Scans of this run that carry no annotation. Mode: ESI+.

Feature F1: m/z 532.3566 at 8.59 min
89.0262 1
133.0600 1
144.0497 1
166.0667 1
177.0881 1
188.0810 1
221.1200 1
275.1091 1
333.1780 1
525.2842 1
529.3768 1
529.4158 1
532.3553 100

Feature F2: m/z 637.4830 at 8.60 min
93.0375 44
95.0528 25
105.0389 25
107.0551 36
109.0713 28
119.0556 37
121.0720 42
131.0573 28
133.0741 35
135.0893 31
145.0773 31
147.0923 31
161.1095 39
163.1243 23
171.0944 21
173.1092 29
175.0902 25
175.1272 24
199.1260 25
201.1434 22
243.1972 23
260.2217 30
285.2085 27
321.1723 68
325.2047 28
334.3028 26
335.2473 83
337.1672 50
339.1835 40
355.1794 46
498.4648 62
516.4728 100
634.1484 31
635.1500 27
635.4340 58
637.4822 94

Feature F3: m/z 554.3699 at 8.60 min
89.0262 2
91.0212 2
109.0689 3
147.0912 2
149.0721 2
175.1273 3
181.0610 2
183.0413 2
223.0472 2
247.1496 2
251.1118 2
255.1065 2
323.1316 3
335.2529 2
355.0701 2
371.0927 3
417.2180 2
464.3461 3
489.4088 2
503.3389 2
504.3354 3
507.3915 3
521.4381 2
539.4430 2
550.6355 2
551.2874 5
551.3892 8
551.5090 4
551.5602 3
551.6322 28
552.2911 3
552.3334 4
552.4052 7
552.5397 3
552.6147 9
554.3683 100

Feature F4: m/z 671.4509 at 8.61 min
161.0701 1
163.0491 1
213.1085 1
232.1259 1
262.2377 2
297.1718 1
308.2854 1
315.1839 1
325.2026 1
337.1705 1
339.1861 1
340.1903 2
341.1993 1
343.1810 1
355.1787 24
356.1817 6
357.1850 1
371.1736 1
373.1900 4
374.1951 1
415.2027 6
416.2057 2
449.2567 1
528.5115 4
529.5186 2
530.5188 1
546.5240 4
547.5259 2
548.5432 1
611.4277 13
612.4302 5
613.4382 1
627.4012 1
668.5782 1
669.4345 2
671.4500 100

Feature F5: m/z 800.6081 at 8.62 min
104.0759 17
132.0748 8
178.0860 2
184.0517 60
185.0559 5
335.2465 2
472.3562 1
797.6304 4
798.5472 1
798.6378 3
800.6064 100

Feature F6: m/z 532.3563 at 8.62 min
89.0273 1
95.0529 2
105.0152 1
107.0153 1
107.0571 2
121.0343 1
121.0708 2
123.0127 1
147.0983 2
166.9774 1
171.0970 2
177.0698 1
181.0625 1
209.0935 1
209.1520 3
211.0459 2
237.0999 1
255.1551 7
262.2347 2
264.2481 1
275.1112 4
281.1713 1
285.2301 2
289.1700 1
322.1231 2
473.3444 2
485.3364 2
513.3693 3
529.3581 2
529.4229 4
529.4799 2
530.3781 3
530.4207 4
532.3559 100

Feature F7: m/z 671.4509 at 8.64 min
145.0371 1
187.0900 1
189.1087 1
203.0853 1
205.1008 1
231.1223 1
262.2390 4
289.1648 1
297.1716 1
308.2824 2
315.1862 1
325.2033 1
337.1671 1
339.1818 1
340.1906 1
341.2017 1
355.1790 24
356.1824 5
357.1921 1
371.1733 1
373.1904 5
374.1940 1
415.2029 6
416.2041 2
528.5124 4
529.5189 2
546.5238 4
547.5286 1
548.5342 2
611.4285 16
612.4307 6
613.4377 1
668.4604 1
668.5864 1
669.4208 2
671.4506 100

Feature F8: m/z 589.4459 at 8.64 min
85.0314 14
127.0468 12
131.0577 20
137.0689 15
143.0596 12
147.0553 12
159.0932 15
169.0782 39
171.0944 34
185.0741 18
185.1117 20
187.0900 30
189.1078 12
191.0875 15
195.0968 35
197.0774 34
201.1077 12
203.1229 15
213.1093 76
214.1137 12
215.0897 15
223.0931 13
231.1217 66
237.1471 13
253.1440 22
255.1592 12
269.1772 17
279.1609 37
297.1727 72
298.1795 17
315.1841 100
316.1893 25
333.1960 34
587.2307 25
587.4252 14
587.5482 44

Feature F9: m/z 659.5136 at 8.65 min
94.0333 2
126.0041 4
133.0735 3
147.0908 3
161.1086 2
245.2117 5
262.2381 76
263.2424 14
272.2459 4
274.2381 4
278.2352 4
280.2502 3
292.2513 6
296.2466 19
297.2495 6
339.1822 9
341.1978 6
343.2133 3
350.2942 6
355.1784 15
356.1824 5
357.1941 5
486.4646 11
487.4686 4
498.4604 7
499.4686 2
516.4746 85
517.4783 32
518.4846 7
534.4855 100
535.4890 43
536.4910 9
639.4259 3
641.5016 4
656.4128 5
657.4302 20

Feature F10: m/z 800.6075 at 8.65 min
104.0759 18
105.0790 1
124.9720 2
132.0752 8
178.0865 1
184.0520 60
185.0560 6
186.0571 1
797.5230 2
797.6268 4
798.5605 2
798.6409 3
800.6068 100

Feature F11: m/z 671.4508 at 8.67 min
189.1081 1
213.1125 1
231.1203 1
262.2386 2
263.2389 1
308.2854 1
315.1844 1
325.1321 1
325.2065 1
329.1646 1
331.1782 1
337.1694 1
339.1850 1
341.1989 1
355.1796 15
356.1824 4
357.1901 1
371.1745 1
373.1904 4
415.2025 5
416.2081 2
528.5111 4
529.5108 1
530.5253 1
546.5233 3
547.5286 2
548.5344 1
611.4285 15
612.4319 6
613.4352 1
668.5378 1
668.5826 1
669.4320 2
671.4506 100

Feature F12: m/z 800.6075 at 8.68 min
104.0757 16
124.9712 2
132.0745 7
184.0520 55
185.0541 6
477.3165 1
797.5046 1
797.6359 3
798.5183 1
798.6365 2
800.6080 100

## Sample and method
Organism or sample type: Sarcophyton glaucum
Acquired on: maXis
Material: soft coral, dried
Extract: dichloromethane-methanol (1:1)
Setting: marine, 5-30 m depth
Method: C18 reverse phase, ESI positive, maXis
Project: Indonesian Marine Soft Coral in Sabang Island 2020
